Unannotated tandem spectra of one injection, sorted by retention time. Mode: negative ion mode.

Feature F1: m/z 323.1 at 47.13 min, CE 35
100.9 = 29; 113.0 = 30; 118.9 = 4; 125.0 = 6; 143.1 = 15; 161.0 = 100; 167.1 = 4; 178.9 = 18; 203.0 = 9; 221.0 = 15; 233.0 = 87; 235.2 = 7; 263.2 = 7; 277.1 = 14; 278.1 = 5; 279.1 = 5; 293.1 = 6; 303.3 = 4; 305.2 = 49

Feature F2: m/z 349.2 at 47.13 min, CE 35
187.1 = 75; 229.2 = 6; 331.2 = 100

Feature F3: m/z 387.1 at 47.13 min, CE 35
161.0 = 6; 172.8 = 7; 224.9 = 5; 285.2 = 53; 291.0 = 4; 298.7 = 4; 299.3 = 6; 311.1 = 6; 314.6 = 14; 315.3 = 43; 322.7 = 5; 327.1 = 24; 339.3 = 4; 340.2 = 6; 341.1 = 100; 342.2 = 13; 343.2 = 11; 344.6 = 5; 357.1 = 15; 368.2 = 5; 369.3 = 34

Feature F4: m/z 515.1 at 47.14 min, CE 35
190.8 = 6; 353.1 = 68; 354.2 = 100

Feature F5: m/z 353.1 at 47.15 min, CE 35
135.1 = 10; 179.0 = 48; 191.0 = 100; 307.2 = 7; 335.3 = 5

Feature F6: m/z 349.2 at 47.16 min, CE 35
187.1 = 64; 229.2 = 5; 331.2 = 100

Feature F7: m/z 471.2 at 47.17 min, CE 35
165.1 = 5; 211.2 = 4; 219.2 = 7; 237.1 = 4; 244.2 = 4; 245.2 = 7; 262.9 = 24; 271.3 = 8; 287.3 = 9; 289.0 = 4; 291.3 = 8; 309.1 = 18; 317.2 = 100; 319.4 = 7; 334.9 = 40; 353.0 = 11; 364.8 = 6; 371.2 = 8; 375.1 = 13; 381.3 = 14; 387.2 = 6; 399.1 = 5; 407.0 = 8; 411.3 = 5; 425.1 = 92; 427.3 = 29; 435.4 = 9; 451.4 = 4; 453.2 = 27

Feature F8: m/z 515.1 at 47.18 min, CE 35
353.1 = 66; 354.2 = 100

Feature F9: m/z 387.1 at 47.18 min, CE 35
191.2 = 4; 275.2 = 4; 285.2 = 35; 299.2 = 6; 315.2 = 24; 327.0 = 10; 339.3 = 10; 341.2 = 100; 343.2 = 9; 357.1 = 10; 369.1 = 27; 371.8 = 4

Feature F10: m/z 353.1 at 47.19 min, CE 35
135.1 = 5; 179.0 = 42; 191.0 = 100; 307.2 = 5

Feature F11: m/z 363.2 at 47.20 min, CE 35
201.2 = 100; 243.0 = 6; 273.1 = 25; 303.1 = 7; 345.1 = 5

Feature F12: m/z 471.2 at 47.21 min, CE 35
152.9 = 9; 179.0 = 14; 200.9 = 5; 219.1 = 10; 235.2 = 5; 263.0 = 43; 287.0 = 15; 291.1 = 7; 293.3 = 5; 299.1 = 6; 309.2 = 5; 317.2 = 100; 319.1 = 8; 320.3 = 9; 326.9 = 6; 335.2 = 19; 345.1 = 4; 361.2 = 4; 365.1 = 8; 369.2 = 10; 375.2 = 18; 380.3 = 7; 407.0 = 8; 409.5 = 4; 411.3 = 8; 415.2 = 8; 423.4 = 5; 425.2 = 80; 427.3 = 45; 435.3 = 6; 443.2 = 6; 450.8 = 6; 453.3 = 16; 454.2 = 16

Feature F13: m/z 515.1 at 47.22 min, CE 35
353.1 = 58; 354.2 = 100

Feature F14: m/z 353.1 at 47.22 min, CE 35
134.9 = 6; 179.0 = 41; 191.1 = 100; 307.1 = 5; 335.0 = 6

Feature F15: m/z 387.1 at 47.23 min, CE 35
187.1 = 5; 225.1 = 5; 285.2 = 44; 291.1 = 5; 299.0 = 8; 315.1 = 43; 325.4 = 4; 327.1 = 15; 339.1 = 6; 341.2 = 100; 342.5 = 15; 343.2 = 17; 351.2 = 9; 357.0 = 11; 359.1 = 6; 367.1 = 8; 369.2 = 32; 370.2 = 5

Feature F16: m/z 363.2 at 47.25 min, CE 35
201.1 = 100; 243.2 = 6; 273.1 = 26; 303.2 = 7; 345.3 = 5

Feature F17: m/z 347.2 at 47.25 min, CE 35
101.0 = 11; 112.9 = 7; 130.9 = 5; 143.0 = 6; 161.1 = 7; 163.0 = 100; 183.1 = 13; 185.0 = 5; 257.2 = 16; 285.0 = 7; 287.3 = 11; 301.1 = 8; 303.2 = 34; 329.3 = 61

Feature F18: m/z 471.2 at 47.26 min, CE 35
151.1 = 4; 179.1 = 8; 219.0 = 10; 219.6 = 6; 261.8 = 5; 263.0 = 34; 273.1 = 7; 275.9 = 11; 281.1 = 12; 287.2 = 8; 309.2 = 21; 317.1 = 69; 319.4 = 7; 321.2 = 7; 335.1 = 57; 339.2 = 13; 351.2 = 6; 352.5 = 7; 365.0 = 16; 373.5 = 5; 389.2 = 12; 391.3 = 11; 399.1 = 5; 409.3 = 9; 424.5 = 5; 425.2 = 100; 427.2 = 33; 435.0 = 7; 441.2 = 6; 443.1 = 4; 452.5 = 9; 453.3 = 27

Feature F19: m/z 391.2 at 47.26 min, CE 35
151.0 = 16; 161.0 = 8; 164.7 = 8; 178.7 = 12; 181.2 = 48; 183.0 = 27; 195.2 = 18; 211.3 = 7; 213.2 = 11; 224.9 = 8; 229.2 = 47; 237.0 = 7; 243.2 = 13; 257.3 = 36; 259.1 = 15; 273.1 = 24; 275.3 = 7; 283.2 = 26; 295.3 = 16; 299.2 = 7; 301.2 = 50; 303.2 = 12; 319.3 = 20; 329.4 = 9; 331.2 = 52; 333.1 = 7; 343.0 = 33; 345.0 = 100; 347.2 = 66; 348.1 = 15; 349.3 = 33; 355.3 = 10; 371.2 = 74; 373.2 = 76; 374.1 = 7; 376.1 = 9

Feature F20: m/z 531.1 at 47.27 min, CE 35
173.0 = 16; 176.9 = 59; 179.0 = 14; 313.2 = 13; 327.1 = 10; 339.2 = 12; 351.2 = 100; 357.2 = 100; 367.1 = 13; 368.4 = 4; 369.2 = 13; 435.2 = 7; 471.3 = 8; 487.3 = 15; 495.2 = 9; 510.7 = 6; 513.2 = 16

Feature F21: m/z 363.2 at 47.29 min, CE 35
201.1 = 100; 243.1 = 5; 273.0 = 22; 303.2 = 7; 345.4 = 4

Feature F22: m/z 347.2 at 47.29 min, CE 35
100.9 = 9; 112.9 = 7; 131.0 = 5; 139.0 = 5; 143.0 = 9; 161.1 = 6; 163.0 = 100; 183.0 = 7; 257.1 = 14; 287.3 = 10; 301.2 = 7; 303.1 = 47; 329.2 = 51

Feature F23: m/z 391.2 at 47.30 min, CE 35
112.9 = 9; 150.2 = 16; 161.2 = 20; 165.1 = 14; 181.2 = 13; 183.2 = 45; 195.0 = 36; 207.2 = 11; 211.1 = 12; 217.2 = 12; 229.3 = 27; 237.2 = 14; 243.1 = 26; 257.0 = 21; 273.0 = 97; 284.1 = 16; 284.7 = 10; 295.1 = 42; 299.4 = 11; 301.2 = 65; 303.1 = 32; 311.2 = 19; 319.3 = 11; 327.2 = 7; 329.3 = 8; 331.3 = 56; 333.0 = 10; 343.2 = 24; 344.9 = 100; 347.3 = 57; 353.2 = 9; 355.3 = 46; 363.2 = 23; 371.1 = 29; 373.1 = 29; 390.8 = 9

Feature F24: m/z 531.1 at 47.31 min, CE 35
173.2 = 6; 177.0 = 53; 179.1 = 10; 190.9 = 4; 295.3 = 5; 313.0 = 20; 339.2 = 24; 351.2 = 86; 357.1 = 100; 367.2 = 4; 369.2 = 6; 441.2 = 4; 485.3 = 11; 487.2 = 11; 513.4 = 27

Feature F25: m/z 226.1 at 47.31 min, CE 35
179.0 = 10; 180.0 = 100; 195.9 = 5; 198.1 = 7; 208.2 = 23

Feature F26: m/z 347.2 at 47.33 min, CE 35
100.9 = 8; 130.9 = 9; 143.0 = 12; 161.0 = 8; 163.0 = 100; 183.0 = 6; 185.1 = 5; 257.2 = 19; 287.1 = 12; 299.2 = 4; 301.2 = 6; 303.2 = 44; 311.2 = 8; 329.2 = 61

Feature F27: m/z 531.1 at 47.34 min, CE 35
173.0 = 10; 177.0 = 37; 179.0 = 5; 313.2 = 9; 327.1 = 5; 339.2 = 13; 351.1 = 82; 357.2 = 100; 367.1 = 5; 369.5 = 12; 469.3 = 6; 470.8 = 4; 485.4 = 7; 486.4 = 5; 487.3 = 11; 513.3 = 10

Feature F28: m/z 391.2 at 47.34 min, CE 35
143.1 = 7; 151.1 = 15; 160.8 = 7; 183.0 = 14; 195.0 = 8; 211.1 = 13; 229.2 = 63; 231.1 = 6; 243.1 = 19; 273.0 = 50; 283.1 = 8; 285.1 = 15; 291.1 = 8; 295.1 = 10; 296.9 = 6; 299.1 = 5; 301.2 = 45; 303.1 = 13; 317.0 = 8; 318.3 = 6; 323.2 = 5; 327.2 = 10; 329.3 = 12; 331.0 = 42; 343.4 = 20; 344.5 = 15; 345.2 = 100; 347.1 = 30; 355.0 = 9; 358.9 = 7; 363.0 = 10; 367.7 = 9; 371.0 = 31; 372.6 = 23; 373.3 = 39; 374.1 = 12

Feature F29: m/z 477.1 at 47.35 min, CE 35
281.1 = 100; 314.1 = 7; 315.3 = 11; 431.4 = 10; 459.3 = 26

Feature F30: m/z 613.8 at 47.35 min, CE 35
271.3 = 21; 368.1 = 15; 408.4 = 100; 435.3 = 95; 454.9 = 36; 479.2 = 22; 493.5 = 36; 518.4 = 94; 539.3 = 30; 554.2 = 44; 555.3 = 65; 568.4 = 58; 570.5 = 21; 576.9 = 17; 585.6 = 61; 595.2 = 45

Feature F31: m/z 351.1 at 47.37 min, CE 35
215.1 = 5; 231.0 = 6; 305.2 = 100; 307.1 = 9; 323.1 = 7

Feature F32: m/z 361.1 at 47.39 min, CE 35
113.0 = 5; 128.8 = 20; 139.1 = 38; 159.0 = 10; 183.1 = 100; 199.0 = 57; 241.2 = 7; 259.4 = 5; 261.3 = 4; 267.1 = 18; 271.1 = 22; 285.2 = 15; 289.1 = 4; 297.3 = 7; 301.2 = 25; 315.2 = 10; 316.3 = 7; 317.2 = 35; 324.4 = 5; 325.2 = 7; 331.1 = 5; 341.2 = 6; 343.2 = 45

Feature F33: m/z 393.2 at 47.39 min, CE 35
213.0 = 9; 229.2 = 6; 231.2 = 100; 317.0 = 5; 333.3 = 6; 347.0 = 16; 349.2 = 11; 373.1 = 6; 375.3 = 57

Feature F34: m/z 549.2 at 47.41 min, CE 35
204.1 = 4; 263.0 = 5; 364.8 = 5; 368.5 = 5; 369.2 = 6; 385.3 = 6; 387.2 = 6; 417.1 = 4; 429.1 = 5; 459.2 = 16; 469.4 = 5; 489.3 = 8; 501.6 = 10; 503.2 = 100; 505.2 = 12; 519.2 = 10; 531.1 = 35

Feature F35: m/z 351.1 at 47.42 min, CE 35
215.2 = 4; 231.0 = 4; 245.2 = 6; 305.0 = 100; 307.1 = 11; 323.3 = 5

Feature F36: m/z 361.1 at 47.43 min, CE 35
110.9 = 8; 113.0 = 5; 129.0 = 18; 139.1 = 40; 140.9 = 5; 155.1 = 5; 159.0 = 15; 183.1 = 100; 199.2 = 55; 223.3 = 6; 235.0 = 5; 267.2 = 21; 271.1 = 8; 279.4 = 4; 285.0 = 10; 287.2 = 5; 297.3 = 4; 301.1 = 13; 315.2 = 10; 317.3 = 38; 325.1 = 12; 331.2 = 6; 341.2 = 7; 342.4 = 6; 343.2 = 50

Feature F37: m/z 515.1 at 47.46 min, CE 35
353.1 = 100

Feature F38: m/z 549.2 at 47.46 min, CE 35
325.1 = 4; 327.3 = 4; 369.2 = 5; 387.2 = 14; 425.8 = 5; 452.8 = 11; 459.4 = 11; 469.7 = 6; 489.1 = 8; 500.8 = 4; 502.1 = 6; 503.2 = 100; 505.3 = 5; 513.4 = 6; 530.4 = 6; 531.3 = 11

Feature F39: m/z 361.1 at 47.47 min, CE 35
128.9 = 15; 139.0 = 39; 155.0 = 4; 158.9 = 12; 183.0 = 100; 199.1 = 47; 201.2 = 4; 219.4 = 6; 221.1 = 4; 259.2 = 4; 261.2 = 7; 267.2 = 17; 271.0 = 12; 273.3 = 5; 285.3 = 9; 289.3 = 4; 299.1 = 5; 301.1 = 13; 315.2 = 8; 317.3 = 29; 325.3 = 9; 331.1 = 6; 342.6 = 14; 343.3 = 55

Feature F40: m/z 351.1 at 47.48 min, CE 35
231.1 = 5; 305.0 = 100; 307.2 = 10; 323.1 = 9; 333.3 = 6

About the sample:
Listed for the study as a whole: food metagenome, blank sample
Acquired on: LTQ-FT (Thermo Fisher Scientific)
Sample: organism: food metagenome; food: Honey
Data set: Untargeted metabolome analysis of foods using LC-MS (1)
